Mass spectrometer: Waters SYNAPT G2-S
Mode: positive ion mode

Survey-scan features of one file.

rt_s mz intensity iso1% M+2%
51 238.072 1.3e3 - -
51 327.031 1.1e3 - -
51 212.092 1.1e3 - -
51 333.081 4.1e2 - -
51 270.145 4.1e2 - -
51 250.074 3.5e2 - -
52 399.068 6.8e3 16 -
52 256.082 5.8e3 - -
52 213.123 5.7e3 - -
52 383.094 5.4e3 - -
52 167.071 5.1e3 - -
52 180.052 4.8e3 - -
52 184.060 3.3e3 - -
52 326.124 3.1e3 - -
52 138.092 3.0e3 - -
52 245.150 2.4e3 - -
52 284.025 1.4e3 - -
52 152.082 1.1e3 - -
52 253.118 1.1e3 - -
52 517.058 1.1e3 - -
52 180.113 9.1e2 - -
52 267.145 8.9e2 - -
52 149.061 6.8e2 - -
52 326.092 6.1e2 - -
52 208.096 4.4e2 - -
52 148.076 3.9e2 - -
53 147.044 7.0e3 - -
53 156.065 6.1e3 - -
53 233.113 3.6e3 - -
53 170.045 2.8e3 - -
53 210.038 2.7e3 - -
53 354.080 2.6e3 - -
53 220.083 2.4e3 - -
53 370.053 2.3e3 - -
53 100.076 2.1e3 - -
53 306.155 2.0e3 - -
53 227.139 1.9e3 - -
53 218.048 1.7e3 - -
53 332.098 1.3e3 - -
53 178.049 1.1e3 - -
53 118.087 8.7e2 - -
53 275.123 6.7e2 - -
53 260.075 6.7e2 - -
53 198.112 6.1e2 - -
53 245.124 5.6e2 - -
53 437.129 5.2e2 - -
54 215.103 7.3e3 - -
54 526.127 5.6e3 - -
54 289.139 5.3e3 - -
54 225.085 3.4e3 - -
54 264.054 3.1e3 - -
54 124.040 2.9e3 - -
54 156.981 2.1e3 - -
54 200.038 2.1e3 - -
54 197.092 2.0e3 - -
54 226.107 1.6e3 - -
54 143.082 1.5e3 - -
54 179.082 1.5e3 - -
54 152.107 1.4e3 - -
54 154.098 1.3e3 - -
54 201.124 1.0e3 - -
54 275.071 8.5e2 - -
54 350.180 8.4e2 - -
54 359.157 8.3e2 - -
54 300.107 7.8e2 - -
54 356.138 5.1e2 - -
54 201.037 5.1e2 - -
54 277.085 4.7e2 - -
54 192.065 4.5e2 - -
55 261.144 6.4e3 18 -
55 177.103 6.1e3 - -
55 398.068 3.9e3 - -
55 134.082 2.7e3 - -
55 223.021 2.5e3 - -
55 329.144 2.5e3 - -
55 143.034 2.3e3 - -
55 212.103 1.6e3 - -
55 341.047 1.6e3 - -
55 168.113 1.5e3 - -
55 195.026 1.5e3 - -
55 125.023 9.9e2 - -
55 319.099 8.3e2 - -
55 224.103 6.5e2 - -
55 263.043 5.6e2 - -
55 259.091 5.3e2 - -
55 266.090 3.6e2 - -
56 135.056 7.4e3 - -
56 229.119 7.2e3 - -
56 269.111 6.4e3 - -
56 286.140 4.9e3 - -
56 256.092 4.6e3 - -
56 187.108 4.6e3 - -
56 191.038 4.3e3 - -
56 285.086 3.6e3 - -
56 119.017 3.3e3 - -
56 113.024 3.3e3 - -
56 208.063 3.2e3 - -
56 169.097 3.2e3 - -
56 183.113 2.8e3 - -
56 158.081 2.4e3 - -
